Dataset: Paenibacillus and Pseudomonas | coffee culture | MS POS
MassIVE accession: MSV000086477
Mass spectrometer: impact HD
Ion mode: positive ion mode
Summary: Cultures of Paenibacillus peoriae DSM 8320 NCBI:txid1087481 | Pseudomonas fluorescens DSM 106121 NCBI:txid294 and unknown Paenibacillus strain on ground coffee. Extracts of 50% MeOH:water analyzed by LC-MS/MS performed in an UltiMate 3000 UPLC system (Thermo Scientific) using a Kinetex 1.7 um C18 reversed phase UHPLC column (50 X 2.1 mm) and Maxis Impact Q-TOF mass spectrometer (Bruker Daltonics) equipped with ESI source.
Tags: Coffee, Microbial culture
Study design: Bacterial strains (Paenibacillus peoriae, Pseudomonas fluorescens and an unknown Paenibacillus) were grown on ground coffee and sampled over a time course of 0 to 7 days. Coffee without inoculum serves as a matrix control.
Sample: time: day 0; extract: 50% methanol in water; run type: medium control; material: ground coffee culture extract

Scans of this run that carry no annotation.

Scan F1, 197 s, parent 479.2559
> 20 %: 110.029,120.040,156.043,157.065,225.136,476.199,477.203,479.259 | 5–20 %: 182.087,476.160

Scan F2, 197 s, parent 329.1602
> 20 %: 123.006,137.024,147.009,213.070,293.138,327.124,327.161,329.160 | 5–20 %: 160.042,284.113

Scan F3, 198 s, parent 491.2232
> 20 %: 147.009,213.066,293.137,311.149,329.161,330.163 | 5–20 %: 148.013,294.140,312.151,331.175

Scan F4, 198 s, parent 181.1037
> 20 %: 137.034,151.052,152.061,181.104 | 5–20 %: 110.005,111.014,123.016,125.033,138.041,139.049

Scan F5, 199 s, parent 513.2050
> 20 %: 510.209,511.217,513.206 | 5–20 %: 80.985,86.050,110.027,120.041,163.006,177.024,195.060

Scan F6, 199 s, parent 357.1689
> 20 %: 96.000,120.041,146.025,166.055,355.156,357.169 | 5–20 %: 80.985,137.023,192.038,355.188

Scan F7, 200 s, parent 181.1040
> 20 %: 111.013,137.033 | 5–20 %: 83.012,105.028,123.018,125.032,151.052,152.061,165.060,181.104

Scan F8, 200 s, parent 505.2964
> 20 %: 86.049,152.073,180.072,235.121,502.191,503.210,505.298 | 5–20 %: 195.061,233.142,406.223

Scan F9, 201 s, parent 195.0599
> 20 %: 110.029,138.030,195.060 | 5–20 %: 83.013,123.004,139.032

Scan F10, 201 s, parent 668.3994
> 20 %: 86.049,312.104,397.199,398.200,425.196,426.200,538.286,666.278 | 5–20 %: 284.107,666.323

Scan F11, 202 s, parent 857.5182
> 20 %: 857.520 | 5–20 %: 110.029,163.007,561.340,854.335,854.419,855.360,855.419,855.511 | ≤ 5 %: 319.125

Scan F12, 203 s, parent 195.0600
> 20 %: 110.029,138.030,195.060 | 5–20 %: 83.012,123.003,139.033

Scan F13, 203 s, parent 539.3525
> 20 %: 86.049,296.144,381.240,409.236 | 5–20 %: 87.052,199.153,227.153,268.146,382.243,410.239

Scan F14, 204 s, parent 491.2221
> 20 %: 147.009,311.149,329.161,330.164 | 5–20 %: 219.125,249.106,267.118,293.136,307.159,312.151

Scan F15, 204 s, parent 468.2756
> 20 %: 86.050,155.049,172.077,195.059,466.185,466.215 | 5–20 %: 70.014,120.041,465.203,466.258

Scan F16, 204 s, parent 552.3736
> 20 %: 183.120,211.118,229.131 | 5–20 %: 70.013,86.048,110.029,150.057,182.089,230.135,550.237

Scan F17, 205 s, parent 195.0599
> 20 %: 110.029,138.030,195.060 | 5–20 %: 83.012,123.003,139.032

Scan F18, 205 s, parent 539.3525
> 20 %: 86.049,296.144,381.240,409.236 | 5–20 %: 199.154,268.147,536.222,536.265,536.329,537.245

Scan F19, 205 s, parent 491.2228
> 20 %: 147.009,219.126,293.136,311.150,329.161,330.164 | 5–20 %: 207.088,488.202,489.201,489.237

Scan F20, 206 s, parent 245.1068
> 20 %: 135.054,229.074,230.081,245.107 | 5–20 %: 160.044,176.040,201.076,202.058,213.077,215.055

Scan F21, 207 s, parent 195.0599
> 20 %: 110.029,138.030,195.060 | 5–20 %: 83.012,123.003,139.033

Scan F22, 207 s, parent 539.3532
> 20 %: 86.049,296.145,349.197,363.214,381.239,409.236,536.329,537.332 | 5–20 %: 268.147,350.203

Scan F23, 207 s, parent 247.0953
> 20 %: 121.036,162.059,174.061,201.074,204.055,215.056,229.074,230.081,231.081,245.105

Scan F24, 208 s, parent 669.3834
> 20 %: 86.049,312.104,397.198,398.201,425.197,426.201,538.283,666.310,667.313 | 5–20 %: 120.041

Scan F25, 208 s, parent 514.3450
> 20 %: 140.072,154.088,157.100,171.119,327.214,512.204 | 5–20 %: 195.060,309.202,323.219,511.212

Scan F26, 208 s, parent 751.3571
> 20 %: 751.362 | 5–20 %: 86.050,748.337,748.364,748.438,749.295,749.368 | ≤ 5 %: 120.041,136.040,184.079

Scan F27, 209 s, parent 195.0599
> 20 %: 110.029,138.030,195.060 | 5–20 %: 83.012,123.003,139.032

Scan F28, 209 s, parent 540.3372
> 20 %: 86.049,245.165,296.144 | 5–20 %: 87.053,155.049,183.048,199.154,268.146,381.240,409.237

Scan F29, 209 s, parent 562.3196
> 20 %: 449.231,562.320 | 5–20 %: 207.087,336.139,403.224,450.234,560.217 | ≤ 5 %: 227.090,318.129,560.270

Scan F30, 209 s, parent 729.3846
> 20 %: 86.049,120.041,245.092,727.284 | 5–20 %: 233.141,246.094,372.181,726.309,726.375,727.330

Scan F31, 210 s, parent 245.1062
> 20 %: 135.053,187.059,215.056,229.074,230.080,245.107 | 5–20 %: 121.035,146.026,174.061,202.060

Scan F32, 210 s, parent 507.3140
> 20 %: 86.050,158.085,195.059,233.143,235.123,394.224,504.199,505.205,505.331,507.315

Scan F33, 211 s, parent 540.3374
> 20 %: 86.049,296.145 | 5–20 %: 155.049,199.154,245.165,268.146,381.242,409.236,538.198,538.233

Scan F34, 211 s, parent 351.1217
> 20 %: 147.009 | 5–20 %: 119.009,148.013,188.042,248.119,280.115,349.148 | ≤ 5 %: 80.985,137.024

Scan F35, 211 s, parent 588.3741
> 20 %: 217.109,245.107,358.201,585.264,586.270 | 5–20 %: 120.041,211.118,229.132,246.109,586.212

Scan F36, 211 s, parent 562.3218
> 20 %: 207.087,245.093,358.184,449.231,559.250,560.227,562.322 | 5–20 %: 86.049,336.141,560.275

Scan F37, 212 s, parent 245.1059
> 20 %: 118.025,146.025,160.044,174.061,187.066,188.043,229.076,230.082,243.091,245.105

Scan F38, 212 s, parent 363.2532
> 20 %: 95.999,153.032,154.017,221.104,363.253 | 5–20 %: 126.015,136.003,203.092,361.146,361.162

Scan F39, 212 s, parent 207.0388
> 20 %: 105.026,119.009,133.028,135.007,161.028,207.040 | 5–20 %: 91.008,146.002,164.014,165.024

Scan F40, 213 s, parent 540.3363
> 20 %: 86.049,245.165,296.145 | 5–20 %: 120.041,195.059,199.152,268.146,381.240,409.238,538.203

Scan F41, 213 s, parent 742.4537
> 20 %: 155.048,183.121,211.119,302.134,324.214,399.196,441.300,484.287,740.295,742.454

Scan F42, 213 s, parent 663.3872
> 20 %: 663.388 | 5–20 %: 114.087,166.091,183.119,194.089,313.176,408.223,568.347,660.290,661.357

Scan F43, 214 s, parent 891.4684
> 20 %: 120.041,227.079,390.158,407.183,408.169,889.543 | 5–20 %: 372.183,409.171,889.422,891.476

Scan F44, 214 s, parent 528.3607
> 20 %: 154.089,171.118,341.231 | 5–20 %: 155.092,172.121,305.206,323.219 | ≤ 5 %: 306.192,324.218,342.233

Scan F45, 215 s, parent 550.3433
> 20 %: 363.214,550.344 | 5–20 %: 364.216,548.222 | ≤ 5 %: 86.049,150.056,195.060,547.212,547.266,548.270

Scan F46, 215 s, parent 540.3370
> 20 %: 86.049,199.153,207.087,245.165,296.145 | 5–20 %: 140.108,226.096,268.145,381.240,409.236

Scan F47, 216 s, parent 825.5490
> 20 %: 86.049,211.119,310.198,393.241,411.254,492.315,581.364,822.405,823.379,825.551

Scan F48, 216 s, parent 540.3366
> 20 %: 86.049,245.164,296.143 | 5–20 %: 199.154,207.087,226.093,268.148,381.238,409.235,538.218

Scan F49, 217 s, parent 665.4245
> 20 %: 86.049,215.114,310.197,338.194,423.289,451.286,452.289,550.359 | 5–20 %: 339.197,663.387

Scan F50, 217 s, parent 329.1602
> 20 %: 137.022,293.136,329.160 | 5–20 %: 123.004,149.027,161.031,209.071,213.065,267.119,327.161

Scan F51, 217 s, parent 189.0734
> 20 %: 107.017,131.021,133.015,145.041,146.027,146.049,147.032,147.055,174.057,189.074

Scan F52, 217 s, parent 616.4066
> 20 %: 98.052,215.129,245.143,271.126,273.141,386.235,485.307,616.405 | 5–20 %: 274.142,614.261

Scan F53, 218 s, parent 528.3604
> 20 %: 154.089,171.118,323.218,341.230 | 5–20 %: 155.091,172.121,195.059,305.207,525.227,526.205

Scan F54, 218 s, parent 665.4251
> 20 %: 86.049,116.030,194.091,215.114,310.197,338.195,423.289,451.285,452.289,663.387

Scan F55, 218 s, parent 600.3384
> 20 %: 86.049,116.030,120.041,372.181 | 5–20 %: 121.045,197.100,229.132,233.143,344.186,598.234

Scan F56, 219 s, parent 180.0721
> 20 %: 133.015,147.033,162.060,180.074 | 5–20 %: 118.025,119.032,124.036,134.023,146.025,148.035

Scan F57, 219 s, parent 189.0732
> 20 %: 95.004,131.022,132.032,145.041,146.049,147.057,189.074 | 5–20 %: 118.025,133.038,147.032

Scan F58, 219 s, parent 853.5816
> 20 %: 98.052,239.154,338.230,439.283,520.345,538.357,609.398,610.400,722.482,853.583

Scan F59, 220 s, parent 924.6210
> 20 %: 310.197,409.272,492.314,510.325,591.386,609.397,680.437,681.439,793.521,924.620

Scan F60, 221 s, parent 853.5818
> 20 %: 98.052,239.153,338.231,439.284,520.348,538.358,609.396,610.402,722.483,853.584

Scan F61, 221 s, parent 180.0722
> 20 %: 133.016,134.023,147.033,148.041,149.049,162.059,180.073 | 5–20 %: 109.011,146.025,160.043

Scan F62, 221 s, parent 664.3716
> 20 %: 86.049,229.132,664.374 | 5–20 %: 166.091,194.090,338.193,423.291,451.286,662.288,662.322

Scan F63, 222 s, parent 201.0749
> 20 %: 91.008,98.931,116.946,118.025,201.076 | 5–20 %: 119.030,120.030,132.042,156.046,160.041

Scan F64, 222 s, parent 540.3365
> 20 %: 86.049,154.090,168.106,171.119,182.125,199.155,296.142 | 5–20 %: 195.061,245.165,538.225

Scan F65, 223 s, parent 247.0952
> 20 %: 91.010,95.003,164.038 | 5–20 %: 138.055,159.045,160.046,174.061,190.059,204.076,218.091

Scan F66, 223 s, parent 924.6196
> 20 %: 310.200,409.275,492.317,510.324,609.395,680.439,793.529,921.437,922.473,924.619

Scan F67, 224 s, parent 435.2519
> 20 %: 151.089,207.087,335.182 | 5–20 %: 116.030,179.088,208.090,222.085,229.130,292.184,336.183

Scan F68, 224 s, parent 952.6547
> 20 %: 100.068,437.306,538.357,619.419,637.431,708.469,709.470,821.555,822.564,952.654

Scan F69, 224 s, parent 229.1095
> 20 %: 105.027,125.032,229.110 | 5–20 %: 103.010,106.031,110.006,126.033,161.041,184.047,186.062

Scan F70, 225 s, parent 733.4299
> 20 %: 233.141,733.434 | 5–20 %: 86.049,148.040,235.122,261.139,620.348,730.339,731.297,731.391

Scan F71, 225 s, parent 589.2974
> 20 %: 168.071,226.096,245.106,586.211,587.244,589.299 | 5–20 %: 86.049,120.041,196.068,586.283

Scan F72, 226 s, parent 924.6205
> 20 %: 310.197,326.230,377.172,409.273,439.320,510.325,609.398,680.435,793.524,924.621

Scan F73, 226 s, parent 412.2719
> 20 %: 70.013,154.089,155.092,182.089,410.151 | 5–20 %: 86.048,95.004,137.025,195.058,410.209

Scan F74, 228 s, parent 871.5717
> 20 %: 213.135,320.146,326.230,439.322,440.322,552.410 | 5–20 %: 227.152,327.232,340.248,411.324

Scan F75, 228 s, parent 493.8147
> 20 %: 86.049,128.104,132.064,157.101,180.072,195.060,233.107,293.173,491.209,492.200

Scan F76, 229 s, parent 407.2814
> 20 %: 96.000,136.039,405.178,405.218,407.283 | 5–20 %: 127.072,137.024,204.073,277.198,405.141

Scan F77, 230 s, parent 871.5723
> 20 %: 213.134,227.152,320.147,326.229,340.245,439.321,440.324,552.411 | 5–20 %: 433.237,553.415

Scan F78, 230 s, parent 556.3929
> 20 %: 154.089,171.118 | 5–20 %: 86.049,172.121,182.123,184.045,199.154,341.232,351.252,369.264

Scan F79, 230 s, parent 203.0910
> 20 %: 121.036,135.056,145.040,146.049,159.061,160.043,160.067,161.050,161.075,203.092

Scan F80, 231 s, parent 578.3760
> 20 %: 363.213,391.251,578.378 | 5–20 %: 195.060,364.218,392.248,575.254,576.228,576.267,576.339

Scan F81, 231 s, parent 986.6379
> 20 %: 986.638 | 5–20 %: 136.040,138.089,983.480,984.452 | ≤ 5 %: 86.049,140.108,392.244,983.374,983.580

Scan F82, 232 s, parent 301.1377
> 20 %: 153.068,301.138 | 5–20 %: 91.007,105.026,137.033,138.042,146.061,154.074,229.147,257.147

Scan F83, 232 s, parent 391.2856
> 20 %: 95.999,391.286 | 5–20 %: 139.073,190.059,195.062,247.130,279.213,363.177,389.139,389.175

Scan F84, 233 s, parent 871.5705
> 20 %: 213.135,307.223,320.146,326.231,341.232,439.322,440.321,494.353,552.415,868.443

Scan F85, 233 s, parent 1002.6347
> 20 %: 1002.634 | 5–20 %: 390.229,489.303,572.344,590.355,671.416,760.464,761.471 | ≤ 5 %: 689.429,873.549

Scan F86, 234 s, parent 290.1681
> 20 %: 248.118,290.168 | 5–20 %: 80.985,176.050,204.047,205.058,247.111,249.122,262.173,288.104

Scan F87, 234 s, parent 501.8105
> 20 %: 86.049,132.063,157.099,195.060,245.164,392.206,499.211,499.252,500.196,500.232

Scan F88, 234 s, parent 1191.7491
> 20 %: 591.385,609.399,680.434,793.522,906.605,1188.565,1191.748 | 5–20 %: 310.197,510.323,681.443

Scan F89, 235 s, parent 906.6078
> 20 %: 292.185,310.199,591.383,592.401,661.400,776.530,903.456,904.444,904.495,906.615

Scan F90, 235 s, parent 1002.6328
> 20 %: 1002.633 | ≤ 5 %: 390.230,392.241,489.302,572.343,590.356,671.414,760.465,873.547,1000.516

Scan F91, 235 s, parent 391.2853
> 20 %: 95.999,391.286 | 5–20 %: 97.056,107.043,125.058,135.043,142.087,152.073,170.087,279.214

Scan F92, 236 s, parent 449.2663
> 20 %: 449.267 | 5–20 %: 95.998,154.014,163.005,188.041,195.058,221.102,259.088,447.157,447.183

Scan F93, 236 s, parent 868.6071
> 20 %: 86.049,171.118,213.133,320.145,326.228,341.231,439.321,494.355,552.411,866.426

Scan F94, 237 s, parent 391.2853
> 20 %: 95.999,391.286 | 5–20 %: 97.056,107.043,125.057,135.042,142.088,153.057,170.087,279.214

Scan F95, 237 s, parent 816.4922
> 20 %: 136.039,338.194,473.271,501.267,502.270,572.307,573.310 | 5–20 %: 86.049,348.179,685.396

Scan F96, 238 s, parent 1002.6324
> 20 %: 1002.634 | 5–20 %: 760.467 | ≤ 5 %: 390.229,489.301,572.347,590.350,671.410,689.427,761.468,873.555

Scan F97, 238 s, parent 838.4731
> 20 %: 838.475 | 5–20 %: 725.388 | ≤ 5 %: 136.039,338.196,501.263,612.298,679.381,726.395,835.420,835.564

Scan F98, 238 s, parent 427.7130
> 20 %: 86.049,348.164,348.667,371.168,371.671,411.183,425.175,426.180,427.714 | 5–20 %: 195.061

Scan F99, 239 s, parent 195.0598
> 20 %: 110.029,138.030,195.060 | 5–20 %: 83.012,123.003,139.032

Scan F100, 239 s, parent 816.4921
> 20 %: 136.039,338.195,473.271,501.267,502.271,572.307,573.310 | 5–20 %: 86.049,235.085,685.395

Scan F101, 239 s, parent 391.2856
> 20 %: 95.999,391.285 | 5–20 %: 97.003,109.059,127.073,135.080,153.093,170.123,279.213

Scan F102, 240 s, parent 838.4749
> 20 %: 838.475 | 5–20 %: 725.390 | ≤ 5 %: 136.039,726.390,835.413,835.502,835.549,836.365,836.422,836.487

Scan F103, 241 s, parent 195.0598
> 20 %: 110.029,138.030,195.060 | 5–20 %: 83.012,123.003,139.033

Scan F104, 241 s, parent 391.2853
> 20 %: 95.999,391.286 | 5–20 %: 97.003,127.073,128.069,135.081,139.039,156.069,170.123,279.214

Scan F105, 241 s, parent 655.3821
> 20 %: 183.120,211.119,228.147,281.131,428.211 | 5–20 %: 70.013,229.150,282.135,429.214,525.268

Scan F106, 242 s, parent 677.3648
> 20 %: 677.364 | 5–20 %: 494.271 | ≤ 5 %: 86.050,120.041,207.088,422.201,495.270,675.312,675.348,675.405

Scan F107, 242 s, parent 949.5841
> 20 %: 949.584 | 5–20 %: 263.156,630.423 | ≤ 5 %: 291.151,309.201,320.146,521.292,602.430,631.429,947.563

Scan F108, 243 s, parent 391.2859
> 20 %: 95.999,391.285 | 5–20 %: 83.037,97.004,109.060,111.038,127.074,139.039,156.068,279.215

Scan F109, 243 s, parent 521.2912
> 20 %: 295.110,408.203,521.291 | 5–20 %: 195.061,207.086,362.193,409.204 | ≤ 5 %: 86.050,296.115,338.193

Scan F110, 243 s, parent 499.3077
> 20 %: 86.049,142.123,156.068,157.100,195.060,245.165 | 5–20 %: 152.074,196.107,255.117,497.240

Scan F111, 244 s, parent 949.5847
> 20 %: 949.585 | 5–20 %: 521.293,630.422 | ≤ 5 %: 263.155,338.193,437.268,520.311,619.384,708.433,947.554

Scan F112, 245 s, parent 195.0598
> 20 %: 110.029,138.030,195.060 | 5–20 %: 83.012,123.003,139.033

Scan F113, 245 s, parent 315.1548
> 20 %: 138.042,167.086 | 5–20 %: 137.034,151.052,152.061,168.088,271.162,315.155 | ≤ 5 %: 103.010,105.027

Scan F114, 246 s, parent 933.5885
> 20 %: 933.590 | 5–20 %: 247.160,930.554 | ≤ 5 %: 86.048,136.039,229.131,320.146,930.490,931.488,931.575

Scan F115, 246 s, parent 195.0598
> 20 %: 110.029,138.030,195.060 | 5–20 %: 123.003,139.032 | ≤ 5 %: 83.012

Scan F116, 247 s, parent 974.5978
> 20 %: 974.597 | ≤ 5 %: 163.008,338.197,437.266,521.314,619.375,620.386,861.513,971.568,972.551

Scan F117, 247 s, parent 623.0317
> 20 %: 477.983,540.003,558.013,623.031 | 5–20 %: 86.049,393.962,413.970,455.983,475.988,541.007

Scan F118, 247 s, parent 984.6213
> 20 %: 984.622 | 5–20 %: 489.300,570.326,572.344,671.411,981.511,981.570,982.450,982.506 | ≤ 5 %: 86.049
